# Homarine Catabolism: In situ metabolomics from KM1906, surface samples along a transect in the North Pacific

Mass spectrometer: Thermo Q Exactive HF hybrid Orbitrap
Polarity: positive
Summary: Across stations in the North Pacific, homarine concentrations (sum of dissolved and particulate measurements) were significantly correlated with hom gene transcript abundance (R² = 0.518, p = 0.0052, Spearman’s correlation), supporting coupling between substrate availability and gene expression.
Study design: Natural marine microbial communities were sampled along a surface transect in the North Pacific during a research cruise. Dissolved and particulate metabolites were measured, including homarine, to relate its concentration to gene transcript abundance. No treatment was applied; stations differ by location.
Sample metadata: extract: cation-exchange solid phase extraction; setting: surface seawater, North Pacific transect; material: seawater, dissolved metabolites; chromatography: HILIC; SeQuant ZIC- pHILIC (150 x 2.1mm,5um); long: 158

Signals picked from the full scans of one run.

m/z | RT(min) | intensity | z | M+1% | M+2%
228.069 | 0.05 | 2.6e6 | - | - | -
231.116 | 0.07 | 3.6e7 | 1 | 9 | 3
60.045 | 0.07 | 1.9e6 | - | - | -
210.058 | 0.07 | 1.7e6 | - | - | -
61.040 | 0.07 | 1.6e6 | - | - | -
100.076 | 0.07 | 1.2e6 | - | - | -
74.061 | 0.07 | 1.2e6 | - | - | -
230.085 | 0.07 | 1.1e6 | - | - | -
227.394 | 0.07 | 3.0e5 | - | - | -
108.045 | 0.07 | 2.6e5 | - | - | -
123.950 | 0.07 | 1.5e5 | - | - | -
113.108 | 0.08 | 2.5e8 | - | - | -
111.092 | 0.08 | 1.0e8 | - | - | -
88.076 | 0.08 | 2.8e7 | 1 | 4 | -
132.102 | 0.08 | 2.3e7 | - | - | -
116.107 | 0.08 | 2.3e7 | - | - | -
114.092 | 0.08 | 2.1e7 | - | - | -
130.087 | 0.08 | 9.2e6 | - | - | -
70.066 | 0.08 | 8.1e6 | - | - | -
100.113 | 0.08 | 6.6e6 | - | - | -
86.061 | 0.08 | 2.4e6 | - | - | -
85.077 | 0.08 | 2.1e6 | - | - | -
131.118 | 0.08 | 1.7e6 | - | - | -
94.066 | 0.08 | 1.6e6 | - | - | -
90.092 | 0.08 | 9.5e5 | - | - | -
144.139 | 0.08 | 7.9e5 | - | - | -
80.050 | 0.08 | 6.9e5 | - | - | -
115.114 | 0.08 | 4.9e5 | - | - | -
95.061 | 0.08 | 1.6e5 | - | - | -
74.097 | 0.10 | 7.2e7 | 1 | 5 | -
72.082 | 0.10 | 4.0e7 | 1 | 4 | -
89.108 | 0.10 | 1.3e6 | 1 | 3 | -
128.954 | 0.10 | 1.1e6 | - | - | -
139.018 | 0.10 | 2.9e5 | - | - | -
75.094 | 0.10 | 2.5e5 | - | - | -
107.967 | 0.12 | 2.1e5 | - | - | -
108.081 | 0.13 | 9.4e4 | - | - | -
324.078 | 0.15 | 7.4e5 | - | - | -
397.167 | 0.15 | 5.7e5 | - | - | -
339.265 | 0.15 | 4.3e5 | - | - | -
369.135 | 0.15 | 2.9e5 | - | - | -
438.194 | 0.15 | 1.6e5 | - | - | -
410.162 | 0.15 | 1.1e5 | - | - | -
520.356 | 0.16 | 2.0e5 | 1 | 44 | -
367.095 | 0.16 | 8.9e4 | - | - | -
284.197 | 0.22 | 4.1e5 | 1 | 17 | -
257.153 | 0.22 | 9.2e4 | - | - | -
194.085 | 0.29 | 3.4e5 | - | - | -
296.046 | 0.35 | 4.2e6 | - | - | -
341.104 | 0.35 | 8.6e5 | - | - | -
269.035 | 0.35 | 3.8e5 | - | - | -
286.118 | 0.40 | 1.3e5 | - | - | -
297.050 | 0.41 | 1.8e5 | - | - | -
125.071 | 0.50 | 1.8e5 | - | - | -
95.025 | 0.52 | 1.3e5 | - | - | -
130.159 | 0.72 | 2.6e5 | - | - | -
98.097 | 0.92 | 2.0e5 | - | - | -
130.159 | 0.97 | 3.0e5 | - | - | -
125.071 | 1.01 | 1.8e5 | - | - | -
102.092 | 1.01 | 1.4e5 | - | - | -
112.062 | 1.01 | 1.3e5 | - | - | -
212.074 | 1.01 | 8.7e4 | 1 | 11 | -
89.108 | 1.17 | 2.9e5 | - | - | -
98.097 | 1.17 | 1.9e5 | - | - | -
92.038 | 1.26 | 8.3e5 | - | - | -
125.071 | 1.31 | 2.1e5 | - | - | -
144.982 | 1.34 | 1.3e5 | - | - | -
241.060 | 1.34 | 8.4e4 | - | - | -
130.159 | 1.39 | 2.6e5 | - | - | -
100.113 | 1.39 | 1.3e5 | - | - | -
460.270 | 1.51 | 3.7e5 | 1 | 25 | 5
432.239 | 1.54 | 3.5e5 | 1 | 23 | 5
415.212 | 1.54 | 2.1e5 | 1 | 25 | -
223.097 | 1.54 | 9.3e4 | - | - | -
177.055 | 1.56 | 1.1e5 | - | - | -
264.145 | 1.56 | 8.9e4 | - | - | -
101.060 | 1.57 | 1.8e5 | - | - | -
236.113 | 1.59 | 4.5e5 | 1 | 8 | -
234.077 | 1.59 | 2.8e5 | - | - | -
159.065 | 1.59 | 1.6e5 | - | - | -
205.144 | 1.59 | 1.6e5 | - | - | -
222.170 | 1.59 | 1.3e5 | - | - | -
259.148 | 1.60 | 1.7e6 | 1 | 13 | -
191.128 | 1.60 | 2.1e5 | 1 | 11 | -
87.045 | 1.60 | 1.5e5 | - | - | -
141.139 | 1.60 | 1.0e5 | - | - | -
101.060 | 1.62 | 2.6e5 | - | - | -
64.017 | 1.62 | 1.6e5 | - | - | -
163.076 | 1.63 | 1.2e6 | 1 | 11 | -
119.069 | 1.63 | 2.8e5 | - | - | -
181.123 | 1.63 | 1.5e5 | - | - | -
230.175 | 1.63 | 8.8e4 | - | - | -
239.128 | 1.65 | 9.8e5 | 1 | 15 | -
158.154 | 1.65 | 3.7e5 | - | - | -
191.164 | 1.65 | 1.8e5 | - | - | -
183.078 | 1.65 | 1.5e5 | - | - | -
235.154 | 1.65 | 1.4e5 | - | - | -
95.025 | 1.65 | 1.4e5 | - | - | -
252.181 | 1.65 | 1.3e5 | - | - | -
202.144 | 1.65 | 1.3e5 | - | - | -
284.186 | 1.67 | 4.3e5 | 1 | 18 | -
130.159 | 1.67 | 3.3e5 | - | - | -
367.095 | 1.67 | 2.4e5 | - | - | -
272.970 | 1.67 | 1.6e5 | - | - | -
309.041 | 1.67 | 1.4e5 | - | - | -
192.139 | 1.67 | 1.3e5 | - | - | -
95.050 | 1.67 | 1.2e5 | - | - | -
221.139 | 1.67 | 9.4e4 | - | - | -
171.102 | 1.67 | 8.6e4 | - | - | -
199.181 | 1.68 | 2.0e6 | 1 | 14 | -
207.159 | 1.68 | 4.3e5 | 1 | 13 | -
224.186 | 1.68 | 2.5e5 | - | - | -
273.127 | 1.68 | 1.9e5 | 1 | 15 | -
238.165 | 1.68 | 1.2e5 | - | - | -
272.186 | 1.68 | 9.6e4 | - | - | -
252.217 | 1.68 | 8.7e4 | - | - | -
217.107 | 1.70 | 5.7e5 | 1 | 11 | -
234.134 | 1.70 | 2.7e5 | - | - | -
300.217 | 1.70 | 1.6e5 | 1 | 21 | -
153.091 | 1.70 | 1.3e5 | - | - | -
211.097 | 1.71 | 9.2e5 | - | - | -
105.034 | 1.71 | 4.9e5 | 1 | 9 | -
251.186 | 1.71 | 4.9e5 | 1 | 16 | -
173.081 | 1.71 | 1.7e5 | - | - | -
86.061 | 1.71 | 1.4e5 | - | - | -
262.165 | 1.71 | 1.1e5 | - | - | -
188.128 | 1.71 | 1.0e5 | - | - | -
163.133 | 1.72 | 1.8e7 | 1 | 9 | 1
180.160 | 1.72 | 6.0e6 | 1 | 8 | -
149.060 | 1.72 | 1.9e6 | 1 | 10 | -
107.071 | 1.72 | 1.7e6 | 1 | 4 | -
89.060 | 1.72 | 6.9e5 | - | - | -
208.191 | 1.72 | 6.4e5 | 1 | 13 | -
130.087 | 1.72 | 4.1e5 | 1 | 9 | -
256.155 | 1.72 | 3.2e5 | 1 | 13 | -
101.097 | 1.72 | 1.5e5 | - | - | -
83.086 | 1.72 | 1.2e5 | - | - | -
169.123 | 1.72 | 1.2e5 | - | - | -
169.086 | 1.72 | 1.0e5 | - | - | -
115.076 | 1.72 | 9.3e4 | - | - | -
148.097 | 1.72 | 8.4e4 | - | - | -
228.123 | 1.74 | 1.9e5 | - | - | -
144.139 | 1.74 | 1.7e5 | - | - | -
208.155 | 1.74 | 1.0e5 | - | - | -
362.170 | 1.74 | 9.2e4 | 1 | 34 | -
123.117 | 1.74 | 8.4e4 | - | - | -
168.139 | 1.75 | 1.8e5 | - | - | -
204.102 | 1.75 | 1.2e5 | - | - | -
230.085 | 1.75 | 1.1e5 | - | - | -
97.065 | 1.75 | 9.7e4 | - | - | -
171.149 | 1.77 | 9.5e6 | 1 | 9 | -
73.066 | 1.77 | 3.7e5 | - | - | -
275.143 | 1.77 | 1.7e5 | - | - | -
155.107 | 1.77 | 1.3e5 | - | - | -
241.228 | 1.77 | 1.2e5 | - | - | -
196.170 | 1.79 | 9.4e6 | 1 | 12 | -
149.117 | 1.79 | 5.3e5 | 1 | 7 | -
180.102 | 1.79 | 4.9e5 | 1 | 11 | -
183.102 | 1.79 | 1.7e5 | - | - | -
84.064 | 1.79 | 1.7e5 | - | - | -
213.160 | 1.79 | 1.5e5 | - | - | -
166.144 | 1.79 | 1.3e5 | - | - | -
91.055 | 1.79 | 1.1e5 | - | - | -
198.186 | 1.80 | 3.5e6 | 1 | 12 | -
246.170 | 1.80 | 1.9e5 | - | - | -
146.118 | 1.80 | 1.6e5 | - | - | -
109.102 | 1.80 | 1.3e5 | - | - | -
179.128 | 1.80 | 1.1e5 | - | - | -
107.086 | 1.80 | 9.6e4 | - | - | -
432.281 | 1.80 | 8.8e4 | - | - | -
194.154 | 1.82 | 9.7e5 | 1 | 14 | -
116.107 | 1.82 | 4.0e5 | - | - | -
128.954 | 1.82 | 2.7e5 | - | - | -
274.202 | 1.82 | 1.1e5 | - | - | -
179.064 | 1.83 | 4.3e5 | 1 | 9 | -
95.086 | 1.83 | 1.1e5 | - | - | -
196.118 | 1.83 | 1.1e5 | - | - | -
184.170 | 1.85 | 3.7e7 | 1 | 12 | 1
193.144 | 1.85 | 7.8e5 | 1 | 9 | -
210.170 | 1.85 | 4.5e5 | 1 | 7 | -
142.123 | 1.85 | 3.7e5 | - | - | -
225.196 | 1.85 | 3.1e5 | 1 | 13 | -
367.333 | 1.85 | 2.1e5 | 1 | 32 | -
238.202 | 1.85 | 1.9e5 | - | - | -
136.076 | 1.85 | 1.7e5 | - | - | -
156.139 | 1.85 | 1.7e5 | - | - | -
141.091 | 1.85 | 1.1e5 | - | - | -
135.102 | 1.86 | 8.4e5 | 1 | 6 | -
229.228 | 1.86 | 2.3e5 | 1 | 14 | -
152.128 | 1.86 | 2.0e5 | - | - | -
195.092 | 1.86 | 1.3e5 | - | - | -
117.091 | 1.86 | 1.2e5 | - | - | -
229.191 | 1.86 | 1.0e5 | - | - | -
156.081 | 1.86 | 9.5e4 | - | - | -
159.113 | 1.86 | 8.7e4 | - | - | -
341.104 | 1.88 | 7.0e5 | 1 | 8 | -
184.134 | 1.88 | 3.1e5 | 1 | 12 | -
388.255 | 1.88 | 1.7e5 | - | - | -
347.243 | 1.88 | 1.7e5 | 1 | 37 | -
198.149 | 1.88 | 1.2e5 | - | - | -
